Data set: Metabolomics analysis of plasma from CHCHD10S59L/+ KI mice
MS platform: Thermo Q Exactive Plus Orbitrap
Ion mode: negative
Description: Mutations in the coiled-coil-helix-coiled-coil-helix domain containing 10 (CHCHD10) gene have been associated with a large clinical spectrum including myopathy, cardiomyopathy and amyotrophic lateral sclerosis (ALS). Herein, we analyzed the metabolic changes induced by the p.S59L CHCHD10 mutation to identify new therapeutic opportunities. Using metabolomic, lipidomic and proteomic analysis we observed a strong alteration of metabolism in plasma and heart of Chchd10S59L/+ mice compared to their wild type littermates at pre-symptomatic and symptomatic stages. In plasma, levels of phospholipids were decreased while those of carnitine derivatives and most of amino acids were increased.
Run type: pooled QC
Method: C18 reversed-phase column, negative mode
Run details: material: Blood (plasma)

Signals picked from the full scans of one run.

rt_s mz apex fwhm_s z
116 297.945 2.0e5 4 -
116 265.879 1.8e5 5 -
116 222.989 2.3e5 4 -
116 202.965 2.2e5 5 -
116 364.890 1.9e5 6 -
116 99.924 4.9e5 4 -
116 118.926 3.6e5 3 -
117 118.926 4.3e5 3 -
118 142.050 2.4e5 5 -
120 352.854 4.9e5 199 -
120 99.924 5.4e5 4 -
120 664.057 2.5e5 5 1
121 709.113 3.0e5 5 1
121 235.072 1.6e5 5 -
122 99.924 4.3e5 3 -
122 118.926 3.4e5 2 -
122 130.050 6.4e5 5 1
123 237.934 3.7e5 4 -
124 118.926 3.2e5 2 -
124 253.919 6.9e5 4 -
124 171.027 1.9e5 5 -
124 259.999 1.7e5 3 -
124 73.028 6.8e5 4 -
124 232.998 1.7e5 4 -
125 118.926 3.3e5 3 -
125 221.066 2.0e5 6 -
125 99.924 4.7e5 5 -
126 117.018 2.8e5 11 -
126 253.093 1.9e5 4 -
128 118.926 3.3e5 3 -
129 219.077 3.5e5 4 1
129 303.084 2.3e5 5 1
130 239.903 4.3e5 409 -
131 347.040 7.8e5 10 -
131 61.987 3.2e5 21 -
132 118.926 3.2e5 1 -
133 251.864 2.0e5 4 -
133 253.861 2.0e5 4 -
133 99.924 4.8e5 4 -
133 96.949 3.8e5 4 -
133 231.854 1.7e5 53 -
134 169.882 1.8e5 57 -
135 99.924 4.8e5 2 -
136 113.988 1.6e5 14 -
137 103.919 9.6e5 427 -
138 118.926 3.7e5 13 -
138 227.905 4.3e5 7 -
139 247.963 3.1e5 8 -
139 229.902 2.7e5 7 -
139 96.949 3.3e5 3 -
139 237.888 1.9e5 47 -
139 97.958 5.1e5 51 -
140 253.919 4.6e5 7 -
140 222.989 1.9e5 6 -
141 98.963 5.6e5 51 -
141 216.909 2.3e5 36 -
142 164.947 2.8e5 33 -
142 96.934 1.6e5 5 -
143 119.034 3.8e5 41 -
143 99.924 4.9e5 8 -
144 183.876 3.6e5 44 -
144 358.811 2.6e5 50 -
144 61.987 2.8e5 8 -
144 239.887 2.2e5 42 -
144 226.918 2.7e5 49 -
145 196.885 3.6e5 51 -
145 247.839 5.5e5 40 -
146 96.984 1.6e5 7 -
147 205.071 1.8e5 5 -
147 118.926 3.2e5 6 -
147 99.924 4.5e5 5 -
148 213.887 6.4e5 57 -
148 291.865 2.4e5 53 -
149 145.050 3.6e5 8 -
149 96.934 1.6e5 4 -
150 202.108 3.5e5 12 1
151 390.108 3.1e5 11 1
151 61.987 2.6e5 7 -
151 159.029 2.4e5 14 -
151 309.870 1.6e5 45 -
151 292.141 1.1e6 13 1
151 130.086 7.5e5 13 1
153 273.073 3.0e5 5 -
153 260.024 2.4e5 8 -
153 227.067 5.6e5 5 1
153 99.924 5.0e5 6 -
154 180.912 2.7e5 54 -
156 61.987 2.8e5 21 -
157 118.926 3.0e5 1 -
157 99.924 4.4e5 5 -
158 164.947 2.8e5 20 -
159 118.926 3.1e5 2 -
160 114.933 5.3e5 6 -
162 99.924 4.2e5 1 -
162 118.926 3.1e5 6 -
162 204.892 2.7e5 47 -
162 173.045 1.6e5 5 -
163 115.039 2.4e5 13 -
164 99.924 4.5e5 2 -
166 99.924 3.9e5 1 -
168 99.924 4.4e5 2 -
168 173.008 6.4e5 11 -
168 117.018 1.8e5 53 -
168 99.924 4.5e5 2 -
168 129.018 3.3e5 6 -
169 147.065 2.6e5 3 1
170 129.018 3.6e5 6 1
172 118.926 2.8e5 2 -
173 99.924 5.0e5 3 -
174 119.034 3.3e5 10 -
175 118.926 2.8e5 3 -
175 188.002 2.1e5 7 -
175 113.023 2.2e5 44 -
176 275.958 2.2e5 5 -
177 267.074 2.7e5 11 -
180 205.071 1.7e5 5 -
181 61.987 2.6e5 78 -
185 387.115 2.2e5 1 -
187 99.924 4.3e5 14 -
188 103.039 3.5e5 10 -
189 119.034 3.4e5 48 1
189 99.924 4.9e5 4 -
193 118.926 2.9e5 25 -
193 75.007 9.5e5 424 -
196 103.039 3.2e5 8 -
196 90.026 2.3e5 203 -
200 98.955 3.9e5 17 -
201 99.924 5.5e5 14 -
201 113.925 2.7e5 16 -
201 360.956 1.6e5 6 -
201 324.914 3.0e5 4 -
201 318.010 1.7e5 6 1
201 308.995 8.5e5 6 1
201 147.044 2.4e5 3 -
201 355.000 2.1e5 6 1
201 123.901 1.8e5 30 -
202 294.030 2.2e5 6 1
202 248.033 1.6e5 5 -
202 299.936 2.6e5 4 -
202 301.934 1.7e5 4 -
202 232.059 5.0e5 6 1
202 326.911 2.9e5 4 -
202 428.068 2.4e5 4 1
202 297.939 2.2e5 4 1
202 117.018 1.9e5 14 -
202 288.937 1.9e5 4 -
202 474.074 1.8e5 4 1
202 142.050 1.6e5 7 -
204 370.128 2.8e5 6 -
204 147.065 2.1e5 2 -
205 123.901 1.6e5 217 -
206 147.065 2.4e5 3 1
214 118.926 2.7e5 41 -
220 113.925 1.6e5 9 -
220 103.039 2.3e5 12 -
225 113.925 1.6e5 4 -
227 245.114 3.5e5 5 1
228 163.941 2.3e5 296 -
229 90.932 2.0e5 27 -
230 103.039 2.4e5 18 -
230 117.018 1.7e5 22 -
232 113.023 2.7e5 22 1
235 117.055 3.7e5 6 1
235 117.018 1.6e5 11 -
235 198.936 8.8e5 253 -
236 113.925 1.7e5 25 -
238 205.935 2.2e5 308 -
240 90.932 2.1e5 12 -
242 142.050 1.6e5 17 -
247 118.926 2.6e5 41 -
247 90.932 1.9e5 10 -
248 170.941 1.7e5 196 -
249 146.960 1.8e5 100 -
253 117.018 1.7e5 11 -
255 235.072 1.7e5 6 1
263 285.909 2.1e5 113 -
267 236.930 1.8e5 206 -
267 212.054 1.9e5 6 -
267 74.023 1.6e5 6 -
269 113.925 2.1e5 24 -
276 233.931 2.9e5 375 -
278 308.099 2.1e5 387 -
278 90.932 2.1e5 27 -
279 215.868 7.4e5 113 -
279 113.925 2.0e5 6 -
282 113.925 1.9e5 2 -
283 117.055 4.6e5 5 1
286 217.865 4.9e5 112 -
286 117.018 2.5e5 30 -
287 118.926 2.8e5 8 -
287 219.845 1.9e5 112 -
289 179.936 2.7e5 347 -
291 261.978 1.7e5 5 -
291 117.055 6.1e5 5 1
291 159.065 2.7e5 8 -
291 90.932 2.0e5 10 -
292 235.082 4.0e5 5 -
294 309.110 4.7e5 3 1
294 99.924 5.2e5 90 -
294 118.926 2.6e5 3 -
295 103.039 2.5e5 171 -
299 164.071 5.2e5 5 1
300 236.093 3.5e5 5 1
302 117.018 2.5e5 2 -
305 118.926 2.9e5 22 -
305 340.104 1.6e5 3 1
306 313.057 2.0e5 5 1
308 277.060 3.2e5 3 1
308 386.006 1.6e5 3 1
308 287.089 1.1e6 3 1
308 90.932 2.1e5 223 -
308 365.948 2.1e5 3 1
313 158.081 1.6e5 3 -
314 187.061 5.8e5 4 1
315 333.041 4.3e5 4 1
315 119.034 3.6e5 91 -
315 351.014 1.8e5 4 1
315 407.173 4.8e5 3 1
315 116.049 3.9e5 3 -
315 287.044 3.6e5 4 -
315 117.018 2.5e5 14 -
315 552.096 2.4e5 2 1
316 348.005 1.0e6 4 1
316 394.011 4.7e5 4 1
316 429.155 3.4e5 3 1
316 338.947 3.0e5 3 1
316 336.950 2.6e5 3 1
316 117.918 2.2e5 56 -
316 134.894 8.3e5 191 -
316 261.041 2.6e5 3 1
316 339.058 1.6e5 4 1
317 249.063 3.9e5 3 1
317 186.077 1.6e5 9 -
319 387.115 1.7e5 1 -
320 204.981 5.1e5 6 1
320 100.003 2.3e5 3 -
320 262.034 2.2e5 3 -
320 219.845 1.8e5 117 -
321 102.956 1.6e5 53 -
323 118.926 2.8e5 12 -
323 197.807 2.0e5 40 -
324 301.057 5.5e5 3 1
324 213.004 2.1e5 5 -
324 185.042 1.8e5 7 -
325 261.978 2.1e5 13 -
327 157.862 3.4e5 146 -
328 146.960 2.5e5 84 -
330 205.839 5.9e5 126 -
331 118.926 2.9e5 5 -
331 136.871 2.6e5 63 -
333 367.199 1.7e5 3 1
333 209.833 2.0e5 44 -
334 428.112 8.6e5 3 1
334 117.018 2.1e5 7 -
334 125.023 2.2e5 7 -
335 414.097 2.2e5 3 1
336 118.926 2.8e5 6 -
336 119.034 3.6e5 21 -
337 195.077 1.8e5 4 -
338 225.088 1.9e5 5 1
339 184.061 3.9e5 3 1
339 286.091 3.3e5 3 1
341 119.034 3.6e5 32 -
342 118.926 2.7e5 3 -
342 176.038 6.1e5 5 -
344 207.836 6.0e5 125 -
344 357.083 4.3e5 3 1
345 118.926 2.6e5 3 -
346 200.092 2.0e5 3 -
347 109.065 3.7e5 3 1
347 153.055 2.6e5 3 1
347 171.066 2.4e5 3 1
348 196.028 9.3e5 5 1
349 118.926 3.1e5 6 -
349 203.082 2.4e5 4 1
349 158.009 1.7e5 6 -
349 365.136 7.8e5 4 1
349 204.051 3.8e5 6 1
349 146.960 2.6e5 21 -
350 117.018 2.3e5 50 -
350 204.124 2.1e5 3 -
352 189.076 2.0e5 3 -
352 118.926 3.0e5 2 -
353 117.918 2.1e5 16 -
354 231.932 8.1e5 30 -
354 92.927 6.6e5 1 -
354 104.953 6.4e5 1 -
354 132.867 4.6e5 91 -
354 180.972 4.5e5 1 -
354 94.924 4.4e5 2 -
354 128.959 4.0e5 1 -
354 248.961 3.9e5 1 -
354 215.033 3.1e5 2 -
354 134.864 3.0e5 166 -
354 342.000 2.8e5 1 -
354 187.941 2.5e5 38 -
354 225.061 1.7e5 1 -
354 118.931 1.6e5 5 -
355 200.092 1.1e6 3 1
356 164.035 2.5e5 9 -
356 395.194 5.0e5 5 1
357 93.033 2.1e5 4 1
360 118.926 2.6e5 3 -
360 287.017 6.6e5 3 1
361 187.061 2.4e5 7 1
361 163.039 1.7e5 4 -
361 249.038 2.9e5 4 1
362 175.097 1.9e5 3 -
362 328.163 1.7e5 3 -
363 118.926 2.8e5 3 -
363 202.108 1.8e5 3 1
365 118.926 2.6e5 2 -
367 118.926 2.6e5 2 -
368 118.926 2.4e5 1 -
372 270.121 1.6e5 4 -
374 118.926 2.7e5 4 -
374 167.032 8.4e5 52 -
375 131.070 2.6e5 4 -
375 168.066 2.0e5 4 -
375 146.960 2.9e5 22 -
376 259.130 3.9e5 3 1
377 202.108 5.1e5 3 1
377 156.066 7.7e5 4 1
377 180.030 1.6e5 4 -
379 289.974 2.8e5 65 -
379 274.003 2.7e5 9 -
379 101.060 4.6e5 59 -
380 158.081 7.7e5 5 1
382 229.003 1.6e5 50 -
383 144.045 6.1e5 5 -
383 118.926 3.0e5 10 -
384 276.157 1.8e5 7 -
385 144.923 8.7e5 69 -
385 190.928 2.4e5 380 -
386 169.013 3.7e5 3 1
387 118.926 3.0e5 8 -
387 190.054 7.7e5 4 1
390 281.112 1.8e5 3 1
390 222.077 6.9e5 3 1
390 219.087 6.9e5 23 1
391 171.066 1.9e5 26 -
392 285.182 1.8e5 4 1
392 227.104 1.8e5 7 1
394 226.069 3.2e5 4 1
395 146.960 3.1e5 21 -
396 337.144 2.7e5 3 1
396 174.022 7.9e5 6 -
399 269.067 3.6e5 4 -
399 146.938 2.1e5 370 -
400 139.039 2.7e5 23 -
404 202.108 7.1e5 4 1
404 118.926 2.9e5 13 -
406 289.050 1.6e5 4 -
406 321.149 4.8e5 3 1
406 182.045 1.0e6 4 1
406 123.031 4.2e5 4 1
406 206.043 1.7e5 3 -
406 272.016 1.6e5 3 -
407 250.033 6.5e5 4 1
407 118.926 2.8e5 1 -
407 117.918 2.6e5 65 -
407 314.209 2.4e5 3 1
407 122.024 2.3e5 5 -
407 372.974 1.8e5 3 1
408 146.960 3.0e5 7 -
410 118.926 2.9e5 3 -
411 118.926 2.8e5 2 -
411 127.039 5.5e5 3 1
411 136.871 3.3e5 143 -
413 118.926 2.8e5 3 -
413 236.930 1.6e5 94 -
414 226.108 2.0e5 6 1
414 244.119 7.0e5 5 -
414 146.960 3.4e5 10 -
415 118.926 2.8e5 1 -
415 279.102 2.9e5 4 -
416 118.926 2.9e5 2 -
417 293.115 9.5e5 4 1
417 251.114 2.8e5 9 -
419 118.926 2.8e5 3 -
419 143.070 2.7e5 3 1
419 99.925 7.5e5 125 -
420 144.923 9.2e5 5 -
420 226.070 3.4e5 4 1
420 118.926 2.7e5 2 -
421 206.046 2.6e5 3 -
421 118.926 2.7e5 1 -
422 109.028 4.1e5 6 1
422 117.918 2.5e5 7 -
422 246.992 2.5e5 9 1
424 109.028 3.6e5 5 -
424 118.926 2.8e5 2 -
424 144.923 8.2e5 5 -
425 118.926 2.6e5 1 -
425 157.050 1.6e5 7 -
426 117.918 2.8e5 13 -
426 425.103 3.3e5 3 1
426 314.026 3.3e5 5 -
426 355.000 2.9e5 4 1
426 189.076 1.9e5 54 -
